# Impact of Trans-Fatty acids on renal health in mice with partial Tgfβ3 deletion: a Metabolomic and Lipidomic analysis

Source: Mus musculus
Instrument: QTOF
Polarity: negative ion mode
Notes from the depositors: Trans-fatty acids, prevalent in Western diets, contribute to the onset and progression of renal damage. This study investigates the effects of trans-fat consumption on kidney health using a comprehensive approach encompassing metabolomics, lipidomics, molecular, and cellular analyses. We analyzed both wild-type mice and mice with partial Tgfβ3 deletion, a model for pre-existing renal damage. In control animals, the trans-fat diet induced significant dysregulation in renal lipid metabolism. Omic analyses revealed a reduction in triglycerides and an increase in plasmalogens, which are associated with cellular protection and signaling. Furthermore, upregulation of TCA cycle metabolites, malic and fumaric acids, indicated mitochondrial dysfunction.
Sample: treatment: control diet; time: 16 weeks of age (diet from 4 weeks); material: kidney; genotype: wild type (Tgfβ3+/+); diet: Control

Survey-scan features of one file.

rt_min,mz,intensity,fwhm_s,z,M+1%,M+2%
19.81,783.523,3.2e3,10,1,59,-
19.81,928.680,2.6e3,48,-,-,-
19.81,711.626,2.1e3,10,1,51,-
19.81,648.630,1.5e3,8,-,-,-
19.83,778.565,1.0e3,21,-,-,-
19.83,194.952,1.0e3,7,-,-,-
19.84,166.866,1.8e3,257,-,-,-
19.88,401.975,1.2e3,26,-,-,-
19.93,144.992,1.2e3,16,-,-,-
19.94,240.061,1.2e3,30,-,-,-
19.96,461.997,1.1e3,24,-,-,-
19.99,1185.193,2.3e3,153,-,-,-
20.01,1177.160,1.7e3,175,-,-,-
20.01,342.843,1.2e3,32,-,-,-
20.03,592.048,1.6e3,490,-,-,-
20.04,400.974,1.2e3,98,-,-,-
20.04,816.098,1.1e3,350,-,-,-
20.06,732.047,1.2e3,253,-,-,-
20.08,376.951,1.8e3,237,-,-,-
20.11,342.842,1.1e3,14,-,-,-
20.14,672.027,1.4e3,288,-,-,-
20.19,255.941,1.4e3,120,-,-,-
20.21,1201.187,1.9e3,177,-,-,-
20.21,395.982,1.4e3,61,-,-,-
20.21,163.979,1.1e3,19,-,-,-
20.23,363.927,1.3e3,160,-,-,-
20.26,274.862,1.1e3,20,-,-,-
20.28,324.892,1.6e3,78,-,-,-
20.28,266.970,1.3e3,37,-,-,-
20.28,303.861,1.1e3,7,-,-,-
20.29,98.938,1.2e3,25,-,-,-
20.29,110.981,1.1e3,32,-,-,-
20.33,264.891,1.1e3,12,-,-,-
20.34,1171.211,1.5e3,155,-,-,-
20.34,880.085,1.2e3,270,-,-,-
20.34,371.958,1.1e3,52,-,-,-
20.36,521.992,2.9e3,250,-,-,-
20.36,666.063,2.1e3,505,-,-,-
20.36,143.937,1.4e3,57,-,-,-
20.36,402.976,1.3e3,186,-,-,-
20.36,281.951,1.2e3,10,-,-,-
20.38,371.004,1.5e3,289,-,-,-
20.38,162.933,1.5e3,561,-,-,-
20.38,148.917,1.3e3,19,-,-,-
20.39,596.010,2.3e3,403,-,-,-
20.41,336.989,1.1e3,126,-,-,-
20.43,1175.164,1.9e3,162,-,-,-
20.44,671.029,1.3e3,211,-,-,-
20.48,451.969,1.7e3,279,-,-,-
20.48,260.864,1.1e3,9,-,-,-
20.48,231.931,1.1e3,25,-,-,-
20.49,147.011,1.3e3,32,-,-,-
20.49,145.897,1.2e3,45,-,-,-
20.49,293.877,1.2e3,40,-,-,-
20.51,656.032,1.5e3,278,-,-,-
20.51,342.844,1.5e3,35,-,-,-
20.51,408.790,1.0e3,11,-,-,-
20.53,1184.192,2.3e3,146,-,-,-
20.53,1094.929,1.1e3,115,-,-,-
20.54,953.107,1.2e3,179,-,-,-
20.56,511.823,1.2e3,48,-,-,-
20.56,412.896,1.1e3,13,-,-,-
20.58,1199.189,2.7e3,164,-,-,-
20.58,102.975,2.4e3,183,-,-,-
20.58,198.892,1.2e3,12,-,-,-
20.59,740.081,2.1e3,504,-,-,-
20.59,1190.161,1.6e3,172,-,-,-
20.59,1178.156,1.4e3,151,-,-,-
20.61,1176.161,2.1e3,158,-,-,-
20.61,328.844,1.2e3,5,-,-,-
20.63,1173.207,1.0e3,18,-,-,-
20.64,444.017,2.0e3,417,-,-,-
20.64,730.050,1.5e3,387,-,-,-
20.68,149.907,1.2e3,39,-,-,-
20.69,1186.190,2.4e3,170,-,-,-
20.69,236.948,1.8e3,42,-,-,-
20.71,1189.168,1.4e3,161,-,-,-
20.71,1191.160,1.3e3,140,1,77,-
20.71,56.964,1.1e3,12,-,-,-
20.73,129.867,2.3e3,143,-,-,-
20.73,489.826,1.1e3,26,-,-,-
20.74,191.954,3.8e3,859,-,-,-
20.74,469.782,1.2e3,75,-,-,-
20.76,1187.189,1.5e3,181,-,-,-
20.76,239.905,1.2e3,105,-,-,-
20.79,172.880,1.4e3,24,-,-,-
20.79,281.950,1.4e3,21,-,-,-
20.79,126.936,1.2e3,41,-,-,-
20.81,1198.189,2.6e3,168,-,-,-
20.83,68.996,1.2e3,14,-,-,-
20.84,216.873,1.5e3,37,-,-,-
20.84,1172.205,1.3e3,169,-,-,-
20.84,484.824,1.1e3,65,-,-,-
20.84,120.939,1.0e3,7,-,-,-
20.84,524.984,1.0e3,10,-,-,-
20.86,1188.172,1.7e3,167,-,-,-
20.86,74.954,1.1e3,11,-,-,-
20.88,303.882,1.2e3,22,-,-,-
20.88,418.848,1.1e3,24,-,-,-
20.89,573.788,1.1e3,11,-,-,-
20.91,741.082,1.3e3,511,-,-,-
20.91,264.892,1.2e3,37,-,-,-
20.93,1174.165,1.9e3,174,-,-,-
20.93,225.896,1.0e3,16,-,-,-
20.94,1200.188,2.7e3,157,-,-,-
20.94,152.902,1.7e3,12,-,-,-
20.94,470.843,1.1e3,15,-,-,-
20.96,129.867,1.7e3,9,-,-,-
20.96,204.890,1.3e3,41,-,-,-
20.96,151.894,1.1e3,30,-,-,-
20.96,622.772,1.1e3,21,-,-,-
20.96,96.939,1.1e3,24,-,-,-
20.98,804.069,1.8e3,253,-,-,-
20.98,117.936,1.4e3,147,-,-,-
21.01,424.785,1.1e3,23,-,-,-
21.01,291.884,1.1e3,8,-,-,-
21.01,86.976,1.1e3,38,-,-,-
21.03,180.916,2.1e3,20,-,-,-
21.03,815.100,1.4e3,542,-,-,-
21.04,746.045,1.1e3,83,-,-,-
21.04,429.048,1.1e3,8,-,-,-
21.06,160.975,1.4e3,15,-,-,-
21.06,148.917,1.2e3,36,-,-,-
21.06,470.836,1.1e3,11,-,-,-
21.06,325.002,1.0e3,9,-,-,-
21.08,1170.210,1.4e3,171,-,-,-
21.08,250.984,1.3e3,139,-,-,-
21.08,363.925,1.3e3,7,-,-,-
21.08,456.006,1.1e3,28,-,-,-
21.08,282.009,1.1e3,11,-,-,-
21.08,731.051,1.1e3,39,-,-,-
21.08,1036.993,1.0e3,10,-,-,-
21.08,254.986,1.0e3,21,-,-,-
21.09,367.902,1.2e3,58,-,-,-
21.09,396.891,1.1e3,11,-,-,-
21.09,312.172,1.0e3,25,-,-,-
21.11,404.849,1.5e3,16,-,-,-
21.11,233.943,1.3e3,8,-,-,-
21.11,879.088,1.2e3,91,-,-,-
21.11,484.831,1.2e3,6,-,-,-
21.11,236.928,1.0e3,6,-,-,-
21.13,742.076,1.3e3,210,-,-,-
21.13,1047.937,1.2e3,326,-,-,-
21.16,726.099,1.4e3,520,-,-,-
21.16,384.862,1.1e3,18,-,-,-
21.16,371.958,1.1e3,9,-,-,-
21.18,890.115,1.1e3,57,-,-,-
21.18,276.900,1.1e3,7,-,-,-
21.19,552.793,1.7e3,467,-,-,-
21.19,457.785,1.4e3,156,-,-,-
21.19,201.894,1.1e3,22,-,-,-
21.19,325.002,1.0e3,5,-,-,-
21.21,1250.179,1.9e3,156,-,-,-
21.21,110.981,1.5e3,37,-,-,-
21.21,460.999,1.2e3,92,-,-,-
21.24,1202.185,1.2e3,153,-,-,-
21.24,369.012,1.2e3,15,-,-,-
21.24,151.895,1.1e3,14,-,-,-
21.24,1244.227,1.1e3,15,-,-,-
21.24,1038.153,1.1e3,17,-,-,-
21.26,1259.212,1.9e3,135,1,104,-
21.26,1249.183,1.9e3,112,-,-,-
21.26,426.890,1.7e3,456,-,-,-
21.26,204.891,1.5e3,664,-,-,-
21.26,1262.194,1.5e3,127,1,75,-
21.26,878.088,1.5e3,486,-,-,-
21.26,657.747,1.1e3,34,-,-,-
21.28,219.951,1.5e3,8,-,-,-
21.28,612.967,1.1e3,15,-,-,-
21.28,582.008,1.0e3,11,-,-,-
21.29,202.932,1.9e3,88,-,-,-
21.29,74.954,1.0e3,22,-,-,-
21.29,278.854,1.0e3,10,-,-,-
21.31,806.066,1.4e3,276,-,-,-
21.31,307.969,1.2e3,26,-,-,-
21.31,402.976,1.2e3,11,-,-,-
21.34,172.880,1.4e3,12,-,-,-
21.34,149.908,1.2e3,28,-,-,-
21.34,1252.176,1.2e3,91,-,-,-
21.34,337.865,1.1e3,6,-,-,-
21.36,309.858,1.7e3,250,-,-,-
21.36,484.816,1.2e3,26,-,-,-
21.36,354.858,1.1e3,12,-,-,-
21.38,180.916,2.1e3,32,-,-,-
21.39,264.891,1.2e3,10,-,-,-
21.39,1276.202,1.1e3,28,-,-,-
21.39,608.803,1.1e3,10,-,-,-
21.41,805.070,1.1e3,9,-,-,-
21.43,274.863,1.3e3,52,-,-,-
21.43,355.988,1.1e3,28,-,-,-
21.44,460.998,1.1e3,6,-,-,-
21.44,768.707,1.0e3,15,-,-,-
21.46,437.814,3.3e3,711,-,-,-
21.46,215.866,2.7e3,222,-,-,-
21.46,172.991,1.3e3,38,-,-,-
21.46,307.969,1.0e3,11,-,-,-
21.48,470.839,1.1e3,6,-,-,-
21.48,225.897,1.1e3,9,-,-,-
21.48,312.172,1.1e3,15,-,-,-
21.48,157.931,1.0e3,10,-,-,-
21.49,236.948,1.7e3,92,-,-,-
21.51,129.868,2.1e3,40,-,-,-
21.51,367.900,1.2e3,30,-,-,-
21.51,148.943,1.2e3,23,-,-,-
21.53,260.864,1.4e3,62,-,-,-
21.53,412.895,1.2e3,46,-,-,-
21.54,310.859,1.3e3,70,-,-,-
21.56,453.787,3.5e3,225,-,-,-
21.56,408.791,1.5e3,72,-,-,-
21.58,342.847,1.5e3,62,-,-,-
21.59,589.762,1.7e3,661,-,-,-
21.59,56.943,1.2e3,29,-,-,-
21.61,494.874,1.8e3,311,-,-,-
21.61,335.862,1.4e3,58,-,-,-
21.61,404.976,1.3e3,8,-,-,-
21.63,430.016,1.0e3,29,-,-,-
21.64,1258.210,1.7e3,156,-,-,-
21.64,175.962,1.5e3,108,-,-,-
21.64,264.867,1.1e3,15,-,-,-
21.66,88.934,1.2e3,67,-,-,-
21.66,576.972,1.2e3,25,-,-,-
21.66,605.757,1.1e3,23,-,-,-
21.68,219.951,2.1e3,17,-,-,-
21.68,1275.206,1.6e3,150,-,-,-
21.68,291.884,1.3e3,49,-,-,-
21.68,800.117,1.3e3,508,-,-,-
21.68,369.012,1.2e3,20,-,-,-
21.68,384.862,1.1e3,36,-,-,-
21.68,154.992,1.0e3,21,-,-,-
21.69,1272.208,1.8e3,158,-,-,-
21.69,522.990,1.2e3,26,-,-,-
21.69,470.834,1.1e3,16,-,-,-
21.71,455.792,2.2e3,224,-,-,-
21.73,86.976,1.3e3,39,-,-,-
21.73,367.903,1.2e3,9,-,-,-
21.73,1038.153,1.1e3,24,-,-,-
21.73,276.899,1.1e3,31,-,-,-
21.73,456.005,1.0e3,12,-,-,-
21.74,1244.227,1.1e3,59,1,102,-
21.81,96.939,1.5e3,9,-,-,-
21.81,1251.179,1.3e3,125,-,-,-
21.81,148.941,1.2e3,9,-,-,-
21.83,233.946,1.5e3,78,-,-,-
21.83,1261.207,1.4e3,121,-,-,-
21.83,726.963,1.2e3,25,-,-,-
21.83,151.894,1.2e3,25,-,-,-
21.84,205.985,1.1e3,15,-,-,-
21.86,118.944,2.4e3,694,-,-,-
21.86,482.813,2.2e3,697,-,-,-
21.88,498.787,1.7e3,160,-,-,-
21.88,688.758,1.2e3,100,-,-,-
21.89,281.951,1.2e3,26,-,-,-
21.91,339.875,2.0e3,297,-,-,-
21.93,110.979,1.6e3,56,-,-,-
21.93,56.964,1.3e3,45,-,-,-
21.93,522.987,1.1e3,26,-,-,-
21.93,1111.177,1.1e3,12,-,-,-
21.94,152.900,1.9e3,177,-,-,-
21.94,484.816,1.1e3,38,-,-,-
21.96,1264.181,1.3e3,120,-,-,-
21.96,591.767,1.2e3,249,-,-,-
21.96,236.928,1.1e3,45,-,-,-
21.96,1347.226,1.0e3,10,-,-,-
21.98,148.944,1.2e3,5,-,-,-
21.99,248.963,1.9e3,141,-,-,-
21.99,224.966,1.2e3,19,-,-,-
22.01,384.862,1.1e3,13,-,-,-
22.03,129.868,2.1e3,23,-,-,-
22.04,1274.207,1.9e3,151,-,-,-
22.04,216.873,1.6e3,203,-,-,-
22.04,219.872,1.4e3,156,-,-,-
22.04,392.884,1.2e3,93,-,-,-
22.04,191.001,1.1e3,11,-,-,-
22.06,341.109,1.1e3,27,-,-,-
22.06,398.033,1.1e3,8,-,-,-
22.06,264.867,1.1e3,6,-,-,-
22.06,476.829,1.0e3,29,-,-,-
22.08,172.866,3.1e3,708,-,-,-
22.08,474.982,1.1e3,20,-,-,-
22.08,976.133,1.1e3,17,-,-,-
22.08,652.081,1.0e3,17,-,-,-
22.09,350.860,2.5e3,716,-,-,-
22.09,1248.185,1.6e3,141,-,-,-
22.09,342.850,1.4e3,71,-,-,-
22.09,745.047,1.2e3,147,-,-,-
22.11,178.950,1.4e3,273,-,-,-
22.11,297.827,1.4e3,346,-,-,-
22.13,219.950,1.8e3,8,-,-,-
22.13,337.868,1.3e3,49,-,-,-
22.14,188.947,2.0e3,101,-,-,-
22.14,250.982,1.6e3,469,-,-,-
22.14,550.798,1.4e3,146,-,-,-
22.14,602.791,1.1e3,46,-,-,-
22.18,523.778,2.4e3,275,-,-,-
22.18,1026.125,1.1e3,17,-,-,-
22.19,521.774,3.1e3,586,-,-,-
22.19,252.996,1.2e3,21,-,-,-
22.19,1036.993,1.0e3,29,-,-,-
22.19,574.970,1.0e3,8,-,-,-
22.21,260.864,1.3e3,68,-,-,-
22.21,151.894,1.2e3,42,-,-,-
22.23,307.968,1.1e3,7,-,-,-
22.23,264.999,1.1e3,18,-,-,-
22.23,412.895,1.1e3,34,-,-,-
22.23,805.068,1.0e3,16,-,-,-
22.24,308.859,3.0e3,308,-,-,-
22.24,171.875,1.9e3,225,-,-,-
22.24,303.882,1.3e3,77,-,-,-
22.26,618.777,1.5e3,720,-,-,-
22.26,258.982,1.3e3,54,-,-,-
22.26,706.959,1.1e3,12,-,-,-
22.26,622.764,1.1e3,7,-,-,-
22.28,1273.208,1.9e3,149,-,-,-
22.28,367.900,1.5e3,102,-,-,-
22.28,194.951,1.1e3,5,-,-,-
22.29,157.931,1.3e3,21,-,-,-
22.29,467.917,1.2e3,29,-,-,-
22.29,334.866,1.2e3,27,-,-,-
22.31,321.893,1.4e3,51,-,-,-
22.31,1334.227,1.3e3,126,1,76,-
22.31,260.916,1.2e3,48,-,-,-
22.33,879.087,1.1e3,15,-,-,-
22.33,598.007,1.1e3,36,-,-,-
22.33,1325.197,1.1e3,24,1,91,-
22.34,505.802,1.8e3,706,-,-,-
22.34,276.899,1.5e3,21,-,-,-
22.34,148.944,1.2e3,10,-,-,-
22.34,1322.205,1.2e3,17,1,95,-
22.34,72.938,1.1e3,14,-,-,-
22.36,620.776,1.9e3,719,-,-,-
22.36,1332.229,1.2e3,72,1,110,-
22.38,170.988,1.5e3,102,-,-,-
22.38,816.096,1.2e3,54,-,-,-
22.39,291.884,1.4e3,27,-,-,-
22.39,1324.199,1.3e3,138,-,-,-
22.39,622.767,1.1e3,42,-,-,-
22.39,224.965,1.0e3,6,-,-,-
22.39,422.972,1.0e3,9,-,-,-
22.41,305.862,3.5e3,284,-,-,-
22.41,1336.213,1.0e3,12,-,-,-
22.43,408.792,1.4e3,77,-,-,-
22.43,670.777,1.2e3,41,-,-,-
22.43,86.976,1.1e3,15,-,-,-
22.43,1028.123,1.1e3,16,-,-,-
22.44,147.011,1.5e3,126,-,-,-
22.44,524.979,1.2e3,88,-,-,-
22.46,484.817,1.2e3,14,-,-,-
22.46,96.939,1.2e3,8,-,-,-
22.46,428.978,1.2e3,52,-,-,-
22.46,424.985,1.1e3,13,-,-,-
22.48,676.793,1.2e3,12,-,-,-
22.48,70.999,1.1e3,19,-,-,-
22.48,667.063,1.0e3,53,-,-,-
22.49,236.948,1.5e3,61,-,-,-
22.49,608.804,1.3e3,66,-,-,-
22.49,354.858,1.2e3,82,-,-,-
22.51,194.989,3.8e3,95,-,-,-
22.51,560.977,1.3e3,42,-,-,-
22.51,651.739,1.2e3,40,-,-,-
22.53,439.813,1.5e3,153,-,-,-
22.54,293.877,1.4e3,46,-,-,-
22.54,148.941,1.3e3,28,-,-,-
22.54,270.978,1.3e3,32,-,-,-
22.54,136.863,1.3e3,14,-,-,-
22.54,324.998,1.1e3,31,-,-,-
22.56,480.880,1.5e3,342,-,-,-
22.56,510.981,1.2e3,28,-,-,-
22.56,890.115,1.0e3,27,-,-,-
22.58,144.992,2.5e3,77,-,-,-
22.58,219.951,1.6e3,8,-,-,-
22.58,474.981,1.2e3,35,-,-,-
22.58,194.951,1.1e3,11,-,-,-
22.58,696.968,1.0e3,32,-,-,-
22.61,188.934,3.2e3,541,-,-,-
22.61,244.985,2.5e3,103,-,-,-
22.61,188.947,2.0e3,32,-,-,-
22.61,310.990,1.1e3,18,-,-,-
22.61,116.986,1.1e3,10,-,-,-
22.61,377.947,1.1e3,17,-,-,-
22.61,412.894,1.0e3,30,-,-,-
22.63,154.992,1.7e3,85,-,-,-
22.63,816.095,1.1e3,9,-,-,-
22.63,341.109,1.1e3,9,-,-,-
22.64,512.974,1.7e3,118,-,-,-
22.64,460.991,1.2e3,76,-,-,-
22.66,93.035,1.7e3,137,-,-,-
22.66,612.967,1.6e3,123,-,-,-
22.66,200.986,1.1e3,46,-,-,-
22.66,818.073,1.1e3,18,-,-,-
22.66,602.791,1.0e3,28,-,-,-
22.68,324.890,2.9e3,230,-,-,-
22.68,676.966,1.7e3,145,-,-,-
22.68,378.981,1.7e3,123,-,-,-
22.68,304.983,1.5e3,107,-,-,-
22.68,545.969,1.4e3,112,-,-,-
22.68,68.996,1.4e3,70,-,-,-
22.68,525.772,1.2e3,142,-,-,-
22.68,424.984,1.2e3,16,-,-,-
22.68,660.971,1.1e3,27,-,-,-
22.69,712.959,1.5e3,351,-,-,-
